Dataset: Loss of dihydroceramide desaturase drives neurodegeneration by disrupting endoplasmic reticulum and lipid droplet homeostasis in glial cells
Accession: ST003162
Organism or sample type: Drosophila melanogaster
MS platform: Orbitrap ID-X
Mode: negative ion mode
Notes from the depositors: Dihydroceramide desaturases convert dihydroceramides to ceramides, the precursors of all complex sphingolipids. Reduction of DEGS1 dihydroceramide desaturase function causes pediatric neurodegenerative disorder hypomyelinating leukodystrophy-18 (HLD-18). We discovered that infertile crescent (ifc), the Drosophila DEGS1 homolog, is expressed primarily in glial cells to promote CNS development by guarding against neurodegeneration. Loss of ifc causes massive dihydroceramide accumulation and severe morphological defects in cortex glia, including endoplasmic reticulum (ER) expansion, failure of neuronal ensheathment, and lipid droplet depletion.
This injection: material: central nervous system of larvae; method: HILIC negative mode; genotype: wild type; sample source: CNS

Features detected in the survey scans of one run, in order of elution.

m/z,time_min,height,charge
108.045,14.21,2.2e3,-
131.035,14.21,2.0e3,-
125.036,14.24,4.1e3,-
114.936,14.24,3.7e3,-
130.041,14.24,3.4e3,-
164.072,14.24,3.1e3,-
155.046,14.24,2.6e3,-
120.057,14.24,2.5e3,-
157.949,14.24,2.3e3,-
120.972,14.24,2.2e3,-
162.982,14.24,2.1e3,-
148.061,14.24,1.9e3,-
123.020,14.24,1.9e3,-
122.036,14.24,1.9e3,-
128.071,14.24,1.8e3,-
89.024,14.27,2.1e4,-
102.020,14.27,4.9e3,-
173.494,14.27,4.6e3,-
78.959,14.27,4.3e3,-
96.009,14.27,3.6e3,-
123.056,14.27,3.0e3,-
118.009,14.27,2.6e3,-
151.051,14.27,2.2e3,-
147.030,14.27,1.8e3,-
101.035,14.27,1.7e3,-
98.025,14.30,2.3e4,-
113.036,14.30,1.9e4,-
255.229,14.30,7.0e3,-
103.015,14.30,3.3e3,-
150.056,14.30,2.9e3,-
154.960,14.30,2.0e3,-
134.061,14.30,1.9e3,-
85.029,14.34,3.4e3,-
76.970,14.34,3.3e3,-
283.259,14.34,2.6e3,-
108.045,14.34,2.4e3,-
129.019,14.34,2.4e3,-
144.066,14.34,2.2e3,-
107.934,14.37,3.2e3,-
147.030,14.37,1.9e3,-
194.906,14.40,5.3e3,-
88.004,14.40,4.3e3,-
159.031,14.40,3.2e3,-
143.108,14.40,2.0e3,-
129.039,14.40,2.0e3,-
142.051,14.43,5.7e3,-
123.056,14.43,2.7e3,-
157.087,14.43,2.3e3,-
158.082,14.43,2.1e3,-
144.057,14.43,1.9e3,-
71.014,14.43,1.8e3,-
146.036,14.43,1.7e3,-
78.959,14.47,5.2e3,-
94.013,14.47,3.6e3,-
141.030,14.47,3.0e3,-
122.025,14.47,3.0e3,-
108.020,14.47,2.8e3,-
129.019,14.47,2.7e3,-
144.020,14.47,2.3e3,-
162.031,14.47,2.1e3,-
142.041,14.47,2.1e3,-
158.950,14.47,2.0e3,-
185.082,14.47,1.8e3,-
87.045,14.50,4.2e3,-
125.035,14.50,3.8e3,-
88.988,14.50,2.3e3,-
103.040,14.53,5.5e3,-
138.031,14.53,4.5e3,-
137.035,14.53,3.6e3,-
123.056,14.53,3.1e3,-
107.050,14.53,2.3e3,-
135.056,14.53,2.2e3,-
115.051,14.53,2.1e3,-
81.046,14.53,1.9e3,-
74.025,14.56,2.1e4,-
91.030,14.56,1.6e4,-
93.019,14.56,5.8e3,-
106.041,14.56,5.1e3,-
116.927,14.56,4.0e3,-
111.056,14.56,3.6e3,-
117.929,14.56,2.9e3,-
150.989,14.56,2.3e3,-
105.046,14.56,2.2e3,-
139.051,14.60,3.3e3,-
112.004,14.60,3.1e3,-
116.025,14.60,3.0e3,-
283.259,14.60,2.2e3,-
187.097,14.60,1.8e3,-
160.025,14.60,1.8e3,-
153.030,14.60,1.7e3,-
144.066,14.60,1.7e3,-
132.020,14.63,5.1e3,-
107.025,14.63,3.7e3,-
98.967,14.63,3.2e3,-
103.015,14.63,3.1e3,-
127.015,14.63,2.6e3,-
71.014,14.63,2.0e3,-
144.056,14.63,2.0e3,-
133.041,14.66,3.7e3,-
120.972,14.66,2.6e3,-
122.036,14.66,2.1e3,-
157.087,14.66,2.1e3,-
78.959,14.69,4.0e3,-
136.077,14.69,1.9e3,-
114.936,14.73,5.2e3,-
130.051,14.73,4.6e3,-
138.031,14.73,4.0e3,-
125.036,14.73,3.6e3,-
164.072,14.73,3.4e3,-
150.989,14.73,2.7e3,-
93.035,14.73,2.5e3,-
154.960,14.73,1.9e3,-
94.001,14.73,1.9e3,-
116.927,14.76,5.5e3,-
96.009,14.76,3.9e3,-
116.025,14.76,3.6e3,-
176.961,14.76,3.3e3,-
120.057,14.76,3.3e3,-
155.046,14.76,2.6e3,-
158.036,14.76,2.6e3,-
154.026,14.76,2.3e3,-
131.035,14.76,2.2e3,-
146.025,14.76,1.9e3,-
82.030,14.79,1.7e4,-
107.934,14.79,3.2e3,-
107.050,14.79,2.5e3,-
115.051,14.79,2.3e3,-
146.036,14.79,2.2e3,-
67.030,14.79,1.9e3,-
82.030,14.82,1.7e4,-
134.047,14.82,1.1e4,-
164.072,14.82,3.2e3,-
127.051,14.82,3.1e3,-
133.041,14.85,3.7e3,-
113.034,14.85,3.7e3,-
76.970,14.85,3.5e3,-
112.004,14.85,3.2e3,-
117.928,14.85,2.9e3,-
125.024,14.85,2.5e3,-
99.019,14.89,9.3e3,-
157.052,14.89,9.1e3,-
194.906,14.89,9.0e3,-
97.040,14.89,6.5e3,-
116.927,14.89,5.6e3,-
137.036,14.89,3.9e3,-
86.025,14.89,3.9e3,-
130.041,14.89,3.6e3,-
115.051,14.89,2.9e3,-
167.036,14.89,2.1e3,-
116.959,14.89,1.8e3,-
94.030,14.92,4.0e3,-
148.052,14.92,3.7e3,-
112.040,14.92,3.6e3,-
171.103,14.92,3.2e3,-
107.050,14.92,2.9e3,-
129.019,14.92,2.8e3,-
141.030,14.92,2.6e3,-
131.035,14.92,2.5e3,-
150.056,14.92,2.4e3,-
110.036,14.92,2.0e3,-
81.046,14.92,1.9e3,-
215.937,14.92,1.9e3,-
154.026,14.92,1.9e3,-
157.087,14.92,1.9e3,-
74.025,14.95,2.1e4,-
135.045,14.95,1.2e4,-
102.056,14.95,4.5e3,-
162.982,14.95,3.1e3,-
154.942,14.95,2.5e3,-
143.108,14.95,2.1e3,-
73.029,14.95,2.0e3,-
153.030,14.95,1.9e3,-
127.897,14.95,1.8e3,-
120.972,14.98,2.6e3,-
132.057,14.98,2.4e3,-
108.045,14.98,1.8e3,-
147.030,14.98,1.8e3,-
96.045,14.98,1.8e3,-
114.936,15.02,6.5e3,-
124.040,15.02,5.2e3,-
96.960,15.02,4.4e3,-
78.959,15.02,3.5e3,-
118.009,15.02,2.1e3,-
116.934,15.05,3.3e3,-
162.982,15.05,2.4e3,-
89.024,15.08,2.1e4,-
74.994,15.08,5.5e3,-
187.098,15.08,2.2e3,-
154.026,15.08,1.9e3,-
101.061,15.08,1.8e3,-
130.087,15.11,2.1e4,-
68.014,15.11,1.8e4,-
194.906,15.11,1.3e4,-
112.984,15.11,5.6e3,-
132.020,15.11,5.6e3,-
136.040,15.11,3.7e3,-
103.015,15.11,3.3e3,-
85.029,15.11,2.9e3,-
166.957,15.11,2.9e3,-
158.036,15.11,2.9e3,-
93.034,15.11,2.5e3,-
142.041,15.11,2.4e3,-
107.050,15.11,2.3e3,-
146.025,15.11,1.9e3,-
175.960,15.11,1.9e3,-
154.947,15.11,1.8e3,-
98.967,15.14,3.2e3,-
123.056,15.14,3.1e3,-
154.960,15.14,2.2e3,-
158.950,15.14,2.2e3,-
108.020,15.18,2.6e3,-
196.867,15.18,2.4e3,-
101.036,15.21,1.8e3,-
68.014,15.24,1.8e4,-
114.936,15.24,6.1e3,-
68.013,15.24,5.2e3,-
71.014,15.24,2.1e3,-
142.051,15.27,6.0e3,-
74.994,15.27,4.4e3,-
129.019,15.27,3.1e3,-
144.057,15.27,2.7e3,-
120.972,15.27,2.5e3,-
127.015,15.27,2.4e3,-
108.045,15.27,2.3e3,-
162.031,15.27,2.1e3,-
157.087,15.27,1.9e3,-
105.046,15.31,3.1e3,-
115.040,15.31,3.0e3,-
76.970,15.31,2.6e3,-
144.020,15.31,2.6e3,-
93.035,15.31,2.3e3,-
122.036,15.31,2.3e3,-
175.960,15.31,2.2e3,-
143.071,15.31,1.8e3,-
117.046,15.31,1.8e3,-
147.030,15.31,1.7e3,-
100.040,15.34,5.0e3,-
137.036,15.34,3.8e3,-
94.030,15.34,3.3e3,-
107.025,15.37,4.0e3,-
116.025,15.37,3.5e3,-
164.072,15.37,3.4e3,-
120.057,15.37,3.3e3,-
118.009,15.37,2.3e3,-
73.029,15.37,1.9e3,-
146.036,15.37,1.8e3,-
89.024,15.40,2.1e4,-
255.229,15.40,8.0e3,1
116.927,15.40,6.7e3,-
118.041,15.40,3.8e3,-
157.123,15.40,3.7e3,-
100.023,15.40,1.7e3,-
96.009,15.43,3.9e3,-
166.957,15.43,2.6e3,-
74.025,15.47,2.1e4,-
93.019,15.47,5.3e3,-
125.036,15.47,3.9e3,-
283.259,15.47,3.4e3,-
171.103,15.47,3.4e3,-
139.051,15.47,3.1e3,-
194.869,15.47,2.8e3,-
125.024,15.47,2.6e3,-
187.097,15.47,2.2e3,-
150.989,15.47,2.2e3,-
120.972,15.47,2.1e3,-
143.071,15.47,2.0e3,-
136.077,15.47,1.9e3,-
94.001,15.47,1.7e3,-
112.051,15.50,5.8e3,-
127.015,15.50,3.1e3,-
108.020,15.50,3.1e3,-
151.051,15.50,2.3e3,-
91.030,15.53,2.0e4,-
97.040,15.53,6.5e3,-
157.123,15.53,3.5e3,-
196.867,15.53,2.9e3,-
142.041,15.53,2.9e3,-
115.040,15.53,2.8e3,-
150.056,15.53,2.4e3,-
93.019,15.56,6.7e3,-
118.041,15.56,3.5e3,-
123.056,15.56,3.4e3,-
166.957,15.56,2.8e3,-
67.030,15.56,2.7e3,-
113.024,15.56,2.2e3,-
146.025,15.56,2.0e3,-
144.066,15.56,1.9e3,-
87.045,15.59,3.6e3,-
122.025,15.59,2.3e3,-
133.041,15.63,3.6e3,-
171.102,15.63,2.3e3,-
141.021,15.69,1.0e4,-
99.019,15.69,9.2e3,-
255.229,15.69,7.2e3,-
105.046,15.69,3.0e3,-
113.024,15.69,2.1e3,-
147.030,15.69,1.8e3,-
171.067,15.72,3.8e3,-
98.967,15.72,3.4e3,-
96.009,15.72,2.9e3,-
191.020,15.72,1.9e3,-
68.014,15.76,2.0e4,-
96.970,15.76,1.4e4,-
97.040,15.76,6.9e3,-
138.031,15.76,4.8e3,-
94.030,15.76,4.0e3,-
164.072,15.76,3.9e3,-
76.970,15.76,3.5e3,-
123.056,15.76,3.4e3,-
103.015,15.76,3.3e3,-
122.025,15.76,2.3e3,-
153.030,15.76,1.9e3,-
146.036,15.76,1.8e3,-
136.077,15.76,1.7e3,-
91.030,15.79,2.3e4,-
134.047,15.79,1.1e4,-
132.020,15.79,4.8e3,-
96.960,15.79,4.3e3,-
133.041,15.79,3.9e3,-
115.040,15.79,3.8e3,-
118.041,15.79,3.7e3,-
154.942,15.79,3.4e3,-
78.959,15.79,3.3e3,-
81.046,15.79,2.7e3,-
143.108,15.79,2.1e3,-
125.024,15.79,2.1e3,-
93.034,15.79,2.0e3,-
127.051,15.82,2.9e3,-
93.019,15.88,6.8e3,-
98.967,15.88,4.7e3,-
107.025,15.88,4.1e3,-
125.035,15.88,3.9e3,-
97.040,15.92,6.8e3,-
